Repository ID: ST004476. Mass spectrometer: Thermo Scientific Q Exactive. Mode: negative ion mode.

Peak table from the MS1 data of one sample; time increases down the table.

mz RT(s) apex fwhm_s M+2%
177.040 113 1.6e5 6 -
123.056 113 1.2e5 6 -
205.035 113 8.8e4 5 -
268.031 113 6.9e4 4 -
288.008 113 6.7e4 20 -
184.098 113 5.8e4 4 -
271.228 114 4.7e5 3 -
227.165 114 3.8e5 3 -
101.061 114 3.3e5 54 -
185.155 114 2.9e5 3 -
340.118 114 2.9e5 2 -
236.105 114 2.8e5 2 -
299.259 114 2.5e5 2 -
244.138 114 2.4e5 2 -
221.155 114 2.3e5 3 -
277.123 114 2.2e5 2 -
242.122 114 2.1e5 2 -
241.181 114 2.0e5 2 -
182.046 114 1.9e5 4 -
191.108 114 1.9e5 12 -
195.139 114 1.9e5 4 -
87.045 114 1.9e5 57 -
215.015 114 1.7e5 4 -
269.139 114 1.7e5 4 -
153.092 114 1.5e5 2 -
309.170 114 1.3e5 2 -
153.982 114 1.2e5 6 -
283.191 114 1.1e5 2 -
234.150 114 1.1e5 4 -
395.124 114 1.0e5 2 -
154.994 114 8.8e4 4 -
313.238 114 8.6e4 4 -
283.228 114 8.4e4 2 -
179.071 114 8.2e4 4 -
557.320 114 8.2e4 2 -
313.181 114 7.8e4 2 -
225.150 114 7.1e4 5 -
311.223 114 6.7e4 2 -
268.049 114 6.4e4 3 -
287.223 114 6.2e4 2 -
194.082 114 6.0e4 8 -
299.186 114 5.5e4 2 -
180.067 114 5.3e4 42 -
223.134 114 5.2e4 4 -
295.155 114 5.1e4 10 -
243.160 114 5.0e4 12 -
580.362 114 4.5e5 2 -
144.045 114 4.2e5 4 -
213.150 114 4.1e5 4 -
295.609 114 4.1e5 3 -
110.976 114 3.8e5 8 -
181.062 114 3.6e5 3 -
115.077 114 3.3e5 56 -
626.346 114 3.2e5 2 -
155.108 114 3.1e5 2 -
163.076 114 3.0e5 3 -
211.097 114 2.6e5 3 -
121.041 114 2.5e5 3 -
129.092 114 2.3e5 14 -
500.278 114 2.2e5 2 -
210.150 114 2.2e5 2 -
159.103 114 2.1e5 3 -
124.052 114 2.1e5 3 -
356.103 114 2.1e5 3 -
173.118 114 2.0e5 2 -
209.155 114 2.0e5 2 -
524.278 114 1.9e5 2 -
164.035 114 1.7e5 3 -
582.378 114 1.6e5 3 -
270.171 114 1.5e5 2 -
215.165 114 1.4e5 2 -
241.145 114 1.4e5 3 -
187.134 114 1.4e5 3 -
193.108 114 1.3e5 4 -
149.061 114 1.3e5 7 -
185.118 114 1.3e5 7 -
171.066 114 1.3e5 6 -
126.936 114 1.2e5 2 -
201.113 114 1.1e5 3 -
285.207 114 1.1e5 3 -
215.129 114 1.0e5 2 -
498.289 114 9.7e4 2 -
229.144 114 9.7e4 3 -
201.150 114 9.3e4 2 -
259.118 114 8.8e4 4 -
197.082 114 8.4e4 2 -
192.049 114 8.1e4 2 -
177.092 114 7.9e4 10 -
279.614 114 7.6e4 2 -
257.139 114 7.0e4 4 -
141.092 114 6.4e4 3 -
165.056 114 6.4e4 9 -
215.092 114 6.0e4 12 -
231.124 114 5.3e4 2 -
330.032 114 5.1e4 4 -
145.087 115 1.8e5 4 -
167.071 115 7.9e4 9 -
201.077 115 5.5e4 14 -
145.051 115 1.3e5 34 -
133.051 115 4.9e4 36 -
287.612 116 8.5e4 6 -
143.915 116 5.6e4 36 -
118.994 116 1.3e5 9 -
599.261 116 6.3e4 7 -
596.287 116 4.6e4 7 -
179.035 118 1.7e5 8 -
288.619 118 1.3e5 5 -
136.863 118 4.5e4 7 -
159.030 118 2.9e5 8 -
237.077 118 8.3e4 4 -
201.025 119 2.2e5 41 -
140.963 119 1.2e5 14 -
314.946 119 1.2e5 41 -
178.014 119 6.1e4 5 -
114.936 119 2.4e5 38 -
316.979 119 7.1e4 29 -
229.845 119 5.4e4 20 -
268.753 119 4.5e4 20 -
119.077 120 1.6e5 5 -
141.071 120 1.2e5 12 -
174.986 121 5.3e4 37 -
262.828 121 9.8e4 6 -
619.288 122 1.7e5 6 -
141.914 122 5.7e4 8 -
165.894 123 3.9e5 8 -
303.681 123 1.7e5 6 -
301.683 123 1.5e5 6 -
305.679 123 8.5e4 7 -
202.860 123 6.6e4 12 -
143.912 123 5.1e4 8 -
259.731 123 5.0e4 11 -
162.920 123 4.7e4 6 -
163.896 124 3.8e5 9 -
260.830 124 1.3e5 8 -
262.828 124 1.2e5 7 -
296.617 124 5.4e4 14 -
171.848 124 4.8e5 13 -
119.076 124 1.6e5 7 -
264.823 124 5.9e4 8 -
257.734 124 5.4e4 9 -
102.028 124 5.1e4 21 -
226.761 125 2.5e5 11 -
225.994 125 7.2e4 28 -
200.862 125 4.9e4 13 -
137.083 125 7.5e4 10 -
225.099 126 5.4e4 10 -
192.066 127 2.4e5 10 -
201.822 127 7.9e4 16 -
270.751 127 7.4e4 18 -
199.823 127 6.1e4 17 -
165.078 127 4.6e5 11 -
228.160 127 7.5e4 30 -
119.077 128 1.5e5 5 -
176.817 129 4.7e5 23 -
154.014 129 4.4e4 26 -
180.812 130 1.7e5 21 -
118.993 130 1.6e5 7 -
209.045 130 1.3e5 10 -
167.035 130 6.5e4 29 -
140.963 130 1.2e5 16 -
244.897 130 8.6e4 23 -
240.925 130 4.6e4 28 -
182.810 132 6.0e4 23 -
530.279 133 2.7e5 9 -
101.981 133 1.6e5 30 -
160.044 133 1.2e5 13 -
108.022 133 8.1e4 25 -
207.945 134 1.8e5 27 -
142.996 134 9.9e4 30 -
181.009 134 2.7e5 29 -
118.993 134 1.6e5 10 -
256.995 134 6.5e4 30 -
235.974 134 4.7e4 35 -
100.986 134 4.7e4 29 -
172.040 135 1.9e5 17 -
148.952 136 8.7e4 4 -
180.813 136 8.2e4 4 -
122.025 137 1.2e5 46 -
176.983 137 5.6e4 29 -
146.908 137 2.8e5 16 -
184.025 137 1.2e5 24 -
249.955 137 9.1e4 29 -
137.905 137 9.0e4 12 -
144.975 137 4.6e4 27 -
186.958 138 9.6e4 24 -
145.971 138 8.5e4 29 -
188.939 138 8.4e4 29 -
180.923 138 8.3e4 14 -
90.971 138 8.0e4 29 -
178.051 139 1.3e5 14 -
183.984 139 1.2e5 28 -
255.019 139 1.0e5 14 -
292.923 139 5.8e4 22 -
235.979 139 5.5e4 38 -
273.917 139 5.1e4 21 -
123.989 139 4.9e5 32 -
99.006 139 3.1e5 32 -
252.930 139 1.6e5 23 -
204.970 139 1.4e5 28 -
231.943 139 1.3e5 24 -
